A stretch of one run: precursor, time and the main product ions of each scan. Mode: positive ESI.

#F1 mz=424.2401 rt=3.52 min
118.0902 [1.00]
231.1720 [0.37]
100.0816 [0.28]
86.1014 [0.18]
195.0860 [0.15]
424.2397 [0.11]
136.0801 [0.10]
128.0723 [0.09]
133.0659 [0.09]
119.0891 [0.08]
123.0675 [0.08]
152.1088 [0.08]
202.0891 [0.08]
123.0528 [0.08]
263.1401 [0.07]
258.1072 [0.07]
378.1459 [0.07]
162.0565 [0.07]

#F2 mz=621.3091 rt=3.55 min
263.1387 [1.00]
540.0005 [0.76]
295.1613 [0.61]
323.1599 [0.52]
477.9948 [0.40]
293.1480 [0.38]
558.0172 [0.34]
331.1863 [0.32]
279.1300 [0.29]
116.0735 [0.29]
120.0822 [0.28]
393.9758 [0.24]
470.2268 [0.23]
313.1733 [0.21]
341.1710 [0.20]
297.1400 [0.19]
296.1671 [0.19]
355.1465 [0.19]

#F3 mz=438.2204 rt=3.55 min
323.0903 [1.00]
201.0562 [0.97]
422.1590 [0.81]
256.0583 [0.49]
245.1496 [0.40]
394.1635 [0.24]
147.0461 [0.24]
132.0695 [0.23]
297.1027 [0.23]
436.1923 [0.18]
294.2154 [0.17]
324.0953 [0.16]
120.0805 [0.15]
423.1600 [0.15]
206.1192 [0.14]
309.1157 [0.13]
298.1101 [0.13]
292.2039 [0.13]

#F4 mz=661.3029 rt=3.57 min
661.3071 [1.00]
617.2750 [0.30]
499.2459 [0.12]
455.2278 [0.12]
541.2686 [0.12]
497.2317 [0.10]
498.2386 [0.06]
618.2858 [0.06]
453.2115 [0.05]
625.2941 [0.05]
398.2053 [0.05]
500.2338 [0.04]
564.2573 [0.04]
116.0778 [0.04]
399.1885 [0.04]
490.2169 [0.04]
194.0754 [0.04]
213.1194 [0.04]

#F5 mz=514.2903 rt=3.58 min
206.1178 [1.00]
211.1467 [0.40]
144.1044 [0.34]
116.0780 [0.30]
259.1631 [0.29]
277.1877 [0.25]
514.2930 [0.23]
211.1103 [0.18]
207.1228 [0.18]
177.0560 [0.17]
278.1328 [0.16]
205.1344 [0.16]
146.0822 [0.16]
136.0793 [0.15]
258.1099 [0.13]
161.0591 [0.13]
114.0585 [0.13]
294.2136 [0.11]

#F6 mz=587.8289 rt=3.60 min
186.0888 [1.00]
285.1552 [0.42]
158.0961 [0.21]
101.0753 [0.18]
348.1971 [0.13]
159.0994 [0.13]
116.0776 [0.13]
141.0673 [0.12]
585.3174 [0.12]
213.1179 [0.10]
368.1238 [0.10]
173.1272 [0.10]
192.0704 [0.10]
344.1893 [0.10]
267.1454 [0.10]
226.1123 [0.10]
241.1053 [0.09]
297.1226 [0.09]

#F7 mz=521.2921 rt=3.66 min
231.1709 [1.00]
118.0898 [0.95]
206.1192 [0.51]
116.0740 [0.29]
120.0844 [0.28]
259.1661 [0.27]
263.1358 [0.26]
100.0804 [0.19]
211.1437 [0.19]
425.2426 [0.14]
232.1713 [0.10]
277.1896 [0.09]
207.1192 [0.08]
260.1647 [0.07]
229.1553 [0.07]
264.1407 [0.06]
426.2473 [0.06]
119.0927 [0.06]

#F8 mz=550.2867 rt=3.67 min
206.1177 [1.00]
146.0829 [0.59]
151.0764 [0.38]
223.1457 [0.34]
277.1924 [0.27]
550.2925 [0.26]
335.2376 [0.24]
259.1614 [0.23]
136.0788 [0.22]
120.0858 [0.21]
425.2382 [0.21]
263.1421 [0.21]
116.0727 [0.20]
247.1265 [0.19]
213.1595 [0.18]
166.0922 [0.16]
242.1503 [0.14]
86.1026 [0.14]

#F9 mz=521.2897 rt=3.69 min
206.1183 [1.00]
118.0905 [0.54]
231.1712 [0.54]
116.0739 [0.35]
120.0844 [0.34]
211.1451 [0.34]
263.1364 [0.19]
175.0923 [0.18]
425.2427 [0.15]
220.1344 [0.14]
207.1188 [0.14]
100.0787 [0.14]
107.0528 [0.13]
426.2418 [0.10]
212.1456 [0.10]
259.1662 [0.10]
277.1883 [0.10]
260.1664 [0.09]

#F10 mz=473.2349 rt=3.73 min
297.1114 [1.00]
255.1007 [0.95]
473.2380 [0.52]
114.1072 [0.48]
315.1216 [0.44]
256.1046 [0.23]
298.1157 [0.22]
414.1880 [0.19]
223.0754 [0.19]
187.1449 [0.15]
131.1340 [0.15]
325.1071 [0.11]
107.0527 [0.09]
316.1262 [0.09]
219.0673 [0.08]
456.2118 [0.08]
265.0834 [0.07]
191.0687 [0.06]

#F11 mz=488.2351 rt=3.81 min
166.0524 [1.00]
138.0580 [0.38]
120.0840 [0.20]
122.0637 [0.19]
217.1343 [0.18]
108.0475 [0.13]
126.0586 [0.12]
280.1269 [0.09]
167.0574 [0.09]
295.1603 [0.08]
245.1281 [0.07]
86.1028 [0.07]
170.1208 [0.07]
148.0415 [0.06]
211.1438 [0.06]
102.0586 [0.05]
251.1368 [0.05]
166.0883 [0.05]

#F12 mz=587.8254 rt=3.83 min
187.1455 [1.00]
180.1038 [0.31]
215.1385 [0.16]
260.1969 [0.09]
504.3250 [0.08]
373.2818 [0.07]
263.1396 [0.07]
130.0911 [0.07]
586.3033 [0.07]
147.1146 [0.06]
344.1165 [0.06]
585.3071 [0.06]
143.1205 [0.05]
188.1491 [0.05]
452.2385 [0.04]
470.2466 [0.04]
181.0995 [0.04]
199.1804 [0.04]

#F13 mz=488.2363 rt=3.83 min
166.0520 [1.00]
138.0587 [0.38]
122.0625 [0.20]
166.0874 [0.13]
217.1358 [0.12]
120.0828 [0.12]
108.0494 [0.11]
139.0527 [0.10]
209.1117 [0.10]
183.1520 [0.10]
170.1177 [0.09]
295.1620 [0.09]
167.0485 [0.09]
170.0962 [0.08]
185.0898 [0.08]
245.1298 [0.08]
280.1266 [0.08]
211.1449 [0.08]

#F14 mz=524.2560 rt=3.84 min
218.1033 [1.00]
200.0924 [0.21]
245.1116 [0.16]
228.0868 [0.15]
331.1881 [0.13]
313.1738 [0.12]
120.0867 [0.11]
219.1048 [0.09]
130.0673 [0.09]
279.1593 [0.09]
136.0751 [0.09]
231.1294 [0.08]
180.0777 [0.08]
143.1176 [0.08]
521.2956 [0.07]
190.1048 [0.06]
197.0873 [0.06]
172.0928 [0.06]

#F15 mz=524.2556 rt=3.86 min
218.1033 [1.00]
331.1836 [0.29]
313.1720 [0.14]
219.1043 [0.11]
228.0888 [0.10]
190.1119 [0.09]
136.0779 [0.08]
200.0917 [0.07]
180.1038 [0.07]
187.1051 [0.06]
202.1076 [0.06]
245.1099 [0.05]
162.0578 [0.05]
126.0964 [0.05]
177.0558 [0.05]
166.0907 [0.05]
110.0770 [0.05]
130.0860 [0.04]

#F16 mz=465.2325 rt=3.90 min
465.2357 [1.00]
452.1881 [0.10]
254.0757 [0.07]
272.0823 [0.06]
120.0834 [0.06]
361.1428 [0.05]
330.1550 [0.05]
255.0779 [0.04]
329.1453 [0.04]
180.1066 [0.04]
379.1516 [0.04]
343.1342 [0.04]
231.0865 [0.03]
245.1012 [0.03]
378.1499 [0.03]
156.0785 [0.03]
177.0577 [0.03]
258.1129 [0.03]

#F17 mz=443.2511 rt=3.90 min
206.1180 [1.00]
250.1430 [0.75]
137.0626 [0.69]
267.1696 [0.26]
107.0541 [0.20]
278.1755 [0.19]
130.1250 [0.15]
295.2003 [0.15]
179.0716 [0.14]
207.1218 [0.09]
251.1482 [0.08]
149.0619 [0.07]
296.1994 [0.05]
299.1365 [0.04]
138.0675 [0.04]

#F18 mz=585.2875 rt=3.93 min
166.0517 [1.00]
295.1660 [0.21]
585.2922 [0.17]
167.0539 [0.11]
138.0569 [0.10]
122.0623 [0.07]
251.1390 [0.07]
541.2625 [0.06]
263.1375 [0.05]
296.1678 [0.05]
323.1601 [0.05]

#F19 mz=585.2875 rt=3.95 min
166.0517 [1.00]
585.2935 [0.21]
295.1620 [0.19]
116.0731 [0.09]
120.0850 [0.08]
263.1381 [0.07]
277.1543 [0.07]
138.0571 [0.07]
167.0521 [0.06]
126.0570 [0.06]
251.1415 [0.06]
541.2650 [0.05]
296.1646 [0.05]
182.0800 [0.05]
108.0467 [0.04]
148.0425 [0.04]

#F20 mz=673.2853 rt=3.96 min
673.2891 [1.00]
344.1739 [0.81]
343.1581 [0.32]
469.2550 [0.30]
548.2072 [0.27]
511.2863 [0.22]
553.2979 [0.21]
345.1791 [0.19]
549.2049 [0.13]
180.1060 [0.12]
637.3190 [0.10]
177.0549 [0.10]
303.1684 [0.09]
470.2607 [0.09]
512.2876 [0.09]
456.2327 [0.07]
530.2747 [0.07]
576.2861 [0.07]

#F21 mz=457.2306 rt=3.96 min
206.1177 [1.00]
309.1781 [0.25]
292.1513 [0.22]
207.1234 [0.18]
107.0551 [0.17]
126.0938 [0.15]
134.0634 [0.14]
265.1035 [0.13]
144.1024 [0.12]
199.1446 [0.11]
136.0447 [0.10]
136.0800 [0.10]
173.0588 [0.10]
306.1541 [0.09]
259.1183 [0.09]
289.1205 [0.09]
149.0659 [0.09]
261.1945 [0.08]

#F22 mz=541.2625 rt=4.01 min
251.1407 [1.00]
541.2682 [0.59]
120.0488 [0.28]
120.0869 [0.28]
166.0517 [0.25]
138.0564 [0.24]
444.2105 [0.22]
279.1370 [0.20]
144.1056 [0.18]
195.0715 [0.18]
217.1331 [0.16]
215.1350 [0.15]
252.1458 [0.15]
218.1142 [0.14]
273.1280 [0.14]
176.0714 [0.13]
116.0757 [0.12]
205.0923 [0.12]

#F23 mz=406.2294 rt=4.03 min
213.1609 [1.00]
169.1344 [0.64]
112.1154 [0.44]
100.0796 [0.42]
86.1017 [0.28]
120.0850 [0.20]
126.1322 [0.20]
124.1147 [0.13]
101.0758 [0.12]
170.1381 [0.12]
214.1648 [0.09]
127.0897 [0.09]
152.1071 [0.09]
141.1411 [0.09]
348.0873 [0.08]
113.1215 [0.07]
166.0854 [0.07]
279.1716 [0.06]

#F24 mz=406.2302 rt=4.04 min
112.1166 [1.00]
169.1355 [0.87]
213.1600 [0.59]
100.0802 [0.49]
86.1017 [0.39]
126.1299 [0.21]
124.1167 [0.17]
152.1090 [0.15]
120.0849 [0.13]
141.1424 [0.11]
101.0779 [0.10]
170.1371 [0.10]
146.0996 [0.09]
84.0482 [0.07]
136.0768 [0.07]
113.1217 [0.07]
82.0716 [0.07]
214.1647 [0.06]

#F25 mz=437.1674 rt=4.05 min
378.0957 [1.00]
379.0992 [0.37]
420.1415 [0.26]
349.0703 [0.22]
318.0504 [0.09]
421.1422 [0.09]
437.1689 [0.09]
366.0915 [0.08]
346.0692 [0.08]
367.0790 [0.07]
306.0524 [0.07]
120.0801 [0.06]
316.0633 [0.06]
350.0664 [0.06]
348.0847 [0.06]
321.0707 [0.06]
304.0565 [0.05]
343.0778 [0.05]

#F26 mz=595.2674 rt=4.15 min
572.2538 [1.00]
554.2454 [0.48]
573.2563 [0.38]
536.2304 [0.27]
180.1021 [0.24]
177.0581 [0.16]
555.2429 [0.15]
513.2944 [0.14]
593.3151 [0.13]
301.0838 [0.12]
142.0728 [0.10]
268.1439 [0.10]
263.1394 [0.09]
159.1193 [0.08]
208.0780 [0.08]
571.2523 [0.08]
156.0751 [0.07]
86.1010 [0.07]

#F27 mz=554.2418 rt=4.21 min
554.2438 [1.00]
536.2311 [0.30]
233.1644 [0.22]
120.0844 [0.20]
295.1630 [0.13]
261.1582 [0.12]
518.2294 [0.12]
537.2397 [0.09]
148.0058 [0.07]
182.0824 [0.05]
500.2237 [0.04]
262.1638 [0.04]
86.1036 [0.04]
552.2344 [0.04]
551.3351 [0.04]
519.2336 [0.03]
180.1046 [0.03]
538.2539 [0.03]

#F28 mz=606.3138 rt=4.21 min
206.1183 [1.00]
277.1903 [0.70]
440.2552 [0.58]
458.2622 [0.49]
441.2488 [0.20]
278.1927 [0.16]
459.2628 [0.12]
606.3194 [0.11]
359.1634 [0.11]
207.1212 [0.09]
466.2306 [0.08]
299.1408 [0.08]
442.2487 [0.07]
293.1830 [0.06]
327.1318 [0.05]
263.1413 [0.05]
177.0567 [0.05]
116.0736 [0.05]

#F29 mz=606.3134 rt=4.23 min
206.1177 [1.00]
277.1902 [0.71]
440.2515 [0.55]
458.2654 [0.39]
441.2482 [0.15]
459.2625 [0.12]
207.1225 [0.11]
606.3134 [0.09]
236.1282 [0.09]
222.1142 [0.08]
442.2647 [0.08]
278.1950 [0.07]
359.1594 [0.07]
299.1421 [0.05]
205.1350 [0.04]
263.1382 [0.04]
293.1837 [0.04]
177.0554 [0.04]

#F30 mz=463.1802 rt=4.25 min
463.1795 [1.00]
120.0834 [0.88]
172.1334 [0.43]
116.0762 [0.19]
86.1038 [0.18]
110.0712 [0.13]
167.0721 [0.12]
200.1239 [0.12]
199.0354 [0.11]
180.1034 [0.11]
461.2386 [0.10]
263.1438 [0.10]
192.1415 [0.10]
169.0994 [0.10]
121.0895 [0.10]
161.1358 [0.10]
181.0997 [0.09]
130.0519 [0.09]

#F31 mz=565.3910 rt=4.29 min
565.3895 [1.00]
563.3569 [0.11]
177.0539 [0.09]
512.3432 [0.06]
175.1174 [0.06]
116.0760 [0.06]
263.1350 [0.06]
563.3157 [0.06]
180.1017 [0.05]
554.2475 [0.05]
131.0858 [0.05]
120.0853 [0.05]
273.1319 [0.04]
293.1109 [0.04]
308.0656 [0.04]
313.1484 [0.04]
159.1030 [0.04]
173.1267 [0.04]

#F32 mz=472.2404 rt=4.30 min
180.1033 [1.00]
303.1666 [0.12]
347.1585 [0.11]
181.1066 [0.09]
168.0656 [0.07]
177.0555 [0.05]
156.0762 [0.05]

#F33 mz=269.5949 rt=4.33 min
177.0540 [1.00]
145.0311 [0.35]
255.0145 [0.27]
254.0073 [0.21]
237.0052 [0.20]
253.0251 [0.17]
178.0564 [0.16]
248.1241 [0.10]
175.0601 [0.10]
250.0380 [0.09]
240.0727 [0.09]
149.0606 [0.08]
256.0233 [0.07]
147.0452 [0.07]
268.0460 [0.07]
217.0077 [0.07]
236.0007 [0.06]
200.9886 [0.06]

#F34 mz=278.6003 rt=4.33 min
177.0553 [1.00]
145.0314 [0.41]
254.0091 [0.35]
253.0266 [0.29]
255.0146 [0.26]
268.0459 [0.18]
235.9981 [0.10]
248.1257 [0.10]
149.0634 [0.08]
217.9877 [0.08]
269.0340 [0.08]
211.0281 [0.08]
237.0043 [0.07]
150.0707 [0.07]
215.0278 [0.07]
226.0122 [0.07]
250.0420 [0.07]
117.0369 [0.06]

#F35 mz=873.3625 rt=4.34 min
463.1838 [1.00]
433.1724 [0.94]
434.1783 [0.33]
464.1793 [0.29]
265.1542 [0.20]
309.0810 [0.13]
441.1935 [0.11]
604.2363 [0.08]
435.1719 [0.08]
167.0748 [0.08]
435.2112 [0.07]
603.2452 [0.07]
303.1682 [0.07]
266.1558 [0.06]
743.8082 [0.06]
161.0632 [0.06]
438.2397 [0.06]
503.2948 [0.06]

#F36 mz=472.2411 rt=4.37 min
180.1040 [1.00]
181.1068 [0.15]
347.1594 [0.11]
303.1730 [0.10]
247.0862 [0.09]
369.1993 [0.08]
351.1859 [0.08]
168.0662 [0.06]
124.0809 [0.04]
138.0961 [0.04]

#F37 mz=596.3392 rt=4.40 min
227.1177 [1.00]
322.1919 [0.78]
468.2497 [0.65]
345.1771 [0.63]
593.3328 [0.60]
470.2632 [0.53]
594.3322 [0.50]
554.2359 [0.46]
350.1848 [0.40]
469.2499 [0.35]
346.1828 [0.33]
228.1223 [0.31]
340.2031 [0.24]
471.2662 [0.21]
463.2648 [0.19]
166.0891 [0.19]
481.2827 [0.19]
323.1914 [0.18]

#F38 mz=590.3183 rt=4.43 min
343.1632 [1.00]
344.1704 [0.99]
468.2466 [0.33]
469.2538 [0.21]
345.1739 [0.11]
467.2379 [0.08]
466.2305 [0.07]
424.2569 [0.05]
277.1901 [0.04]

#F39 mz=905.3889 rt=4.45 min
905.3937 [1.00]
593.3319 [0.02]
903.3867 [0.01]
594.3358 [0.01]
461.1899 [0.01]
482.2159 [0.01]
374.2364 [0.01]
511.2909 [0.01]
512.2649 [0.01]
469.2520 [0.01]
325.1043 [0.01]

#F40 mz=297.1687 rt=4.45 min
285.1572 [1.00]
124.0784 [0.56]
126.0943 [0.27]
110.0650 [0.26]
164.0725 [0.24]
211.1239 [0.24]
125.0850 [0.22]
136.0790 [0.19]
212.1303 [0.16]
225.1383 [0.15]
271.1405 [0.13]
283.1409 [0.12]
286.1613 [0.11]
269.1275 [0.10]
284.1507 [0.10]
270.1324 [0.10]
96.0856 [0.09]
180.1053 [0.07]

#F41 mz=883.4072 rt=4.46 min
617.2496 [1.00]
618.2504 [0.38]
323.0889 [0.36]
439.1861 [0.23]
589.2527 [0.14]
324.0931 [0.09]
619.2540 [0.09]
267.1697 [0.08]
883.4090 [0.07]
493.1975 [0.07]
440.1924 [0.07]
315.1328 [0.07]
590.2587 [0.07]
422.1582 [0.05]
250.1439 [0.05]

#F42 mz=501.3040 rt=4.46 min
245.1650 [1.00]
217.1705 [0.52]
273.1578 [0.34]
98.1005 [0.21]
116.0732 [0.19]
246.1685 [0.16]
134.0992 [0.15]
132.0826 [0.14]
228.0479 [0.11]
218.1730 [0.08]
229.1566 [0.08]
120.0838 [0.05]
117.0787 [0.05]
229.0569 [0.04]

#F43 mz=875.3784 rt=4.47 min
875.3834 [1.00]
387.0679 [0.35]
353.1002 [0.28]
267.1702 [0.19]
873.3525 [0.19]
447.2666 [0.18]
439.1812 [0.14]
369.0639 [0.13]
177.0588 [0.13]
543.1738 [0.12]
252.1537 [0.12]
483.2252 [0.10]
544.2002 [0.10]
591.3188 [0.10]
594.3454 [0.10]
261.1544 [0.10]
544.2664 [0.10]
301.1032 [0.10]

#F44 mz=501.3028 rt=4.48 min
245.1637 [1.00]
217.1710 [0.62]
273.1601 [0.37]
98.1002 [0.25]
134.0989 [0.23]
116.0749 [0.21]
218.1714 [0.12]
246.1718 [0.11]
387.0723 [0.11]
228.0493 [0.09]
274.1618 [0.09]
86.1012 [0.08]
313.1123 [0.06]
126.0199 [0.06]
105.0768 [0.05]
211.1471 [0.05]
132.0843 [0.05]
229.1530 [0.05]

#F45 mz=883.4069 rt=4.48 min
617.2447 [1.00]
439.1859 [0.42]
323.0876 [0.38]
618.2469 [0.23]
315.1316 [0.18]
324.0928 [0.16]
619.2554 [0.16]
615.2321 [0.15]
589.2549 [0.12]
493.1891 [0.11]
267.1718 [0.11]
422.1619 [0.11]
616.2266 [0.09]
883.4157 [0.09]
554.2535 [0.08]
631.2853 [0.08]
495.1997 [0.07]
437.1683 [0.07]

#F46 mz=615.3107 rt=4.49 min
365.1441 [1.00]
615.3054 [0.54]
202.0835 [0.47]
366.1581 [0.35]
492.2487 [0.34]
180.1001 [0.32]
490.2328 [0.30]
491.2291 [0.28]
190.0851 [0.27]
613.3080 [0.25]
325.1540 [0.24]
313.1500 [0.23]
367.1602 [0.17]
315.1649 [0.14]
120.0826 [0.12]
321.1501 [0.11]
327.1623 [0.11]
148.0771 [0.09]

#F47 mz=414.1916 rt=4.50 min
151.0770 [1.00]
333.0694 [0.18]
123.0845 [0.13]
191.1080 [0.12]
177.0924 [0.10]
152.0815 [0.09]
178.0605 [0.07]
123.1205 [0.07]
139.1103 [0.07]
157.1005 [0.07]
177.0556 [0.06]
180.1042 [0.06]
134.0976 [0.06]
133.0989 [0.06]
219.1361 [0.06]
149.1351 [0.06]
219.0509 [0.06]
119.0906 [0.05]

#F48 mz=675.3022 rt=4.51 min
383.1243 [1.00]
180.1039 [0.69]
673.2647 [0.34]
384.1295 [0.19]
470.2579 [0.12]
181.1073 [0.09]
385.1264 [0.08]
149.0666 [0.06]
471.2670 [0.06]
177.0594 [0.06]
157.0748 [0.06]
201.1260 [0.06]
561.3026 [0.05]
305.1925 [0.05]
137.0661 [0.05]
263.1301 [0.05]
325.1929 [0.04]
388.1404 [0.04]

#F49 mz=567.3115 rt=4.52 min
311.1751 [1.00]
567.3177 [0.69]
191.0827 [0.25]
234.1454 [0.24]
312.1776 [0.20]
565.3593 [0.16]
136.0789 [0.14]
322.1551 [0.14]
116.0739 [0.13]
339.1732 [0.13]
216.1400 [0.11]
137.0633 [0.11]
96.0491 [0.10]
261.1175 [0.10]
225.1594 [0.09]
177.0556 [0.09]
239.1413 [0.08]
329.2172 [0.08]

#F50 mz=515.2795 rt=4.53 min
515.2792 [1.00]
177.0589 [0.19]
199.1505 [0.18]
161.1333 [0.17]
126.0245 [0.16]
337.2499 [0.15]
335.2389 [0.11]
145.0288 [0.10]
180.1018 [0.10]
353.2257 [0.10]
371.1848 [0.10]
213.1233 [0.09]
197.1202 [0.09]
328.1304 [0.09]
105.0748 [0.09]
187.0676 [0.08]
345.1798 [0.08]
512.1988 [0.08]

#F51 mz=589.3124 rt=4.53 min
343.1635 [1.00]
344.1698 [0.34]
589.3153 [0.09]
466.2321 [0.07]
468.2485 [0.04]
467.2387 [0.04]

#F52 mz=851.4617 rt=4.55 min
413.2724 [1.00]
851.4608 [0.27]
720.3665 [0.23]
414.2745 [0.20]
245.1865 [0.19]
282.1811 [0.17]
169.0978 [0.15]
411.2031 [0.08]
560.3362 [0.08]
339.1877 [0.08]
292.1301 [0.08]
180.1037 [0.07]
120.0826 [0.07]
207.0645 [0.07]
607.3193 [0.07]
443.2388 [0.06]
508.2540 [0.06]
644.3875 [0.06]

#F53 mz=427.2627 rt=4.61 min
427.2647 [1.00]
165.0950 [0.65]
145.0309 [0.27]
118.0898 [0.24]
177.0560 [0.23]
147.0470 [0.23]
137.1005 [0.21]
147.1184 [0.18]
150.0592 [0.17]
159.1186 [0.15]
184.0418 [0.13]
145.1057 [0.13]
165.0674 [0.12]
298.1394 [0.12]
133.1060 [0.11]
173.1381 [0.11]
137.0669 [0.10]
166.0907 [0.10]

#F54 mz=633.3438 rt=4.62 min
264.1203 [1.00]
377.2047 [0.69]
405.1978 [0.30]
229.1552 [0.17]
177.0556 [0.16]
137.0624 [0.15]
329.1451 [0.15]
263.1337 [0.13]
180.1007 [0.12]
378.2127 [0.12]
116.0742 [0.11]
265.1221 [0.11]
631.3045 [0.07]
406.2064 [0.07]
410.1337 [0.07]
325.1658 [0.07]
266.1278 [0.06]
371.1397 [0.06]

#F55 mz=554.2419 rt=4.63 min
554.2443 [1.00]
536.2281 [0.11]
552.3861 [0.08]
505.2756 [0.08]
180.1007 [0.08]
523.2948 [0.07]
185.0990 [0.06]
137.0673 [0.06]
263.1457 [0.06]
551.4054 [0.06]
432.2700 [0.06]
524.3024 [0.06]
154.0852 [0.06]
518.2072 [0.05]
511.3066 [0.05]
164.9864 [0.05]
267.1673 [0.05]
285.0667 [0.05]

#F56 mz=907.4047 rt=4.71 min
907.4081 [1.00]
905.3926 [0.09]
641.2499 [0.03]
180.1027 [0.03]
303.1699 [0.02]
904.3766 [0.02]
642.2533 [0.02]
554.2500 [0.02]
487.2242 [0.02]
182.0766 [0.02]
371.2574 [0.02]
190.0522 [0.02]
116.0758 [0.01]
730.4037 [0.01]
355.2624 [0.01]
229.1243 [0.01]
167.0670 [0.01]
193.0805 [0.01]

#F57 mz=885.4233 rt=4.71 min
267.1685 [1.00]
619.2611 [0.81]
620.2631 [0.31]
885.4353 [0.24]
268.1731 [0.21]
353.1015 [0.18]
250.1439 [0.13]
465.1981 [0.07]
621.2731 [0.06]
441.2026 [0.06]
325.1092 [0.06]
293.1472 [0.05]
269.1737 [0.05]
351.0889 [0.04]

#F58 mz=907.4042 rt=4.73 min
907.4078 [1.00]
177.0585 [0.05]
905.3950 [0.05]
180.1077 [0.04]
647.2024 [0.04]
401.2264 [0.04]
302.1790 [0.04]
499.2267 [0.04]
482.2832 [0.03]
535.1724 [0.03]
205.0919 [0.03]
482.2247 [0.03]
485.1964 [0.03]
761.3820 [0.03]
175.0477 [0.03]
454.2609 [0.03]
273.1672 [0.03]
376.1721 [0.03]

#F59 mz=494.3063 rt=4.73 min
180.1039 [1.00]
204.0658 [0.80]
312.1951 [0.32]
369.1402 [0.29]
287.1658 [0.28]
146.0646 [0.25]
190.0515 [0.25]
245.1501 [0.19]
157.0658 [0.16]
161.0643 [0.16]
313.1772 [0.16]
258.1823 [0.15]
177.0728 [0.14]
166.0902 [0.13]
181.1000 [0.13]
107.0877 [0.12]
134.0646 [0.11]
176.0712 [0.11]

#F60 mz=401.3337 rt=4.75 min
228.0486 [1.00]
366.2997 [0.14]
93.0752 [0.12]
95.0907 [0.10]
109.1050 [0.10]
242.1734 [0.08]
133.1030 [0.07]
348.2924 [0.07]
229.0517 [0.06]
194.0609 [0.06]
81.0770 [0.06]
384.3119 [0.06]
226.1811 [0.06]
267.2270 [0.05]
365.3110 [0.05]
123.1206 [0.05]
320.2995 [0.05]
105.0737 [0.04]

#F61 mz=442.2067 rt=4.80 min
137.0630 [1.00]
351.0843 [0.30]
177.0566 [0.29]
250.1447 [0.22]
267.1684 [0.17]
308.0647 [0.14]
422.1616 [0.11]
325.1044 [0.09]
138.0662 [0.09]
440.1922 [0.09]
439.1811 [0.08]
178.0616 [0.08]
439.2768 [0.06]
251.1513 [0.05]
179.0722 [0.05]
251.1772 [0.05]
201.0555 [0.05]
163.0411 [0.05]

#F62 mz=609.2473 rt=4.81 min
447.2382 [1.00]
527.2001 [0.80]
545.2133 [0.71]
563.2198 [0.62]
429.2281 [0.58]
180.1042 [0.57]
465.2476 [0.35]
528.1973 [0.33]
411.2207 [0.30]
564.2170 [0.24]
448.2403 [0.22]
546.2205 [0.17]
303.1660 [0.15]
430.2369 [0.12]
412.2181 [0.11]
301.1517 [0.10]
413.2692 [0.10]
478.2629 [0.10]

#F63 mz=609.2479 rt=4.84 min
180.1043 [1.00]
447.2417 [0.67]
545.2089 [0.54]
563.2180 [0.42]
527.1910 [0.35]
429.2321 [0.31]
411.2222 [0.21]
413.2627 [0.19]
546.2115 [0.17]
528.1984 [0.14]
303.1716 [0.14]
448.2357 [0.14]
177.0557 [0.12]
389.2080 [0.12]
263.1256 [0.12]
414.2620 [0.12]
355.2531 [0.11]
234.1537 [0.11]

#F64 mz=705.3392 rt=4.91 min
208.0603 [1.00]
190.0495 [0.31]
462.2655 [0.26]
480.2831 [0.17]
410.1807 [0.14]
162.0547 [0.13]
126.0207 [0.11]
120.0855 [0.11]
209.0681 [0.11]
703.4454 [0.10]
211.1535 [0.10]
351.0768 [0.10]
223.1504 [0.09]
149.0609 [0.09]
263.1450 [0.08]
644.0045 [0.08]
411.1942 [0.08]
137.0614 [0.08]

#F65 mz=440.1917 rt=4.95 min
177.0558 [1.00]
145.0293 [0.17]
178.0570 [0.14]
351.0794 [0.09]
325.1035 [0.07]
438.2865 [0.07]
146.0371 [0.07]
369.2418 [0.05]
179.0634 [0.05]
331.0730 [0.05]
440.1982 [0.05]
135.1216 [0.04]

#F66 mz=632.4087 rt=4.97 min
355.2623 [1.00]
431.2743 [0.64]
373.2722 [0.41]
356.2619 [0.18]
632.4102 [0.14]
374.2751 [0.13]
432.2787 [0.11]
159.1180 [0.08]
447.2412 [0.08]
449.2881 [0.07]
337.2465 [0.07]
161.1342 [0.07]
465.2501 [0.06]
630.2979 [0.05]
147.1224 [0.05]
319.2330 [0.05]
223.1270 [0.05]
391.2812 [0.05]

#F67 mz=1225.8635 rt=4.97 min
373.2719 [1.00]
391.2825 [0.48]
355.2610 [0.35]
817.5809 [0.34]
374.2752 [0.25]
818.5851 [0.19]
409.2926 [0.15]
392.2854 [0.13]
356.2647 [0.10]
819.5887 [0.05]
410.2956 [0.04]

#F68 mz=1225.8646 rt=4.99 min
817.5783 [1.00]
818.5825 [0.48]
373.2707 [0.42]
391.2816 [0.30]
355.2605 [0.14]
819.5845 [0.13]
409.2910 [0.13]
374.2750 [0.12]
392.2858 [0.08]
799.5713 [0.05]

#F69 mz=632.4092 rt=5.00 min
355.2591 [1.00]
373.2744 [0.55]
431.2715 [0.31]
356.2609 [0.25]
374.2736 [0.18]
391.2801 [0.11]
337.2563 [0.09]
465.2441 [0.08]
432.2814 [0.07]
447.2372 [0.06]
632.4018 [0.06]
429.2382 [0.05]
466.2471 [0.04]
463.2287 [0.04]
199.1531 [0.04]

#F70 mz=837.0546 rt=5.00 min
431.2740 [1.00]
432.2773 [0.19]
373.2724 [0.13]
355.2613 [0.11]
426.3179 [0.10]
429.2606 [0.05]
374.2769 [0.05]
632.4136 [0.04]

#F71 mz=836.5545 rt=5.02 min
431.2751 [1.00]
432.2781 [0.16]
355.2595 [0.10]
373.2707 [0.10]
426.3202 [0.08]
429.2561 [0.07]
374.2744 [0.05]
391.2814 [0.05]

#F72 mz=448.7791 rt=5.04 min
355.2596 [1.00]
447.2388 [1.00]
337.2518 [0.27]
159.1197 [0.25]
356.2693 [0.22]
429.2319 [0.22]
373.2696 [0.19]
411.2193 [0.17]
118.0900 [0.16]
235.1708 [0.14]
161.1320 [0.13]
175.1543 [0.11]
173.1347 [0.10]
119.0961 [0.08]
221.1539 [0.08]
374.2791 [0.07]
147.1200 [0.07]
193.1237 [0.07]

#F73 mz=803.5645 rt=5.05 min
395.2881 [1.00]
341.2444 [0.80]
359.2559 [0.52]
377.2778 [0.41]
355.2646 [0.40]
342.2494 [0.34]
373.2716 [0.28]
396.2925 [0.26]
381.3034 [0.17]
395.2462 [0.16]
397.3060 [0.16]
356.2653 [0.16]
378.2748 [0.13]
360.2707 [0.12]
397.1826 [0.11]
337.2528 [0.11]
323.2372 [0.11]
241.1901 [0.09]

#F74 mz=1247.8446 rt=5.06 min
431.2744 [1.00]
432.2788 [0.25]
839.5635 [0.19]
840.5691 [0.09]

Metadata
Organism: Mus musculus
Mass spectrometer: maXis 4G
Sample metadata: treatment: glycocholic acid gavage; material: feces; time: time point 1; extract: methanol-water (7:3)
Data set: Bile acids gavage experiment
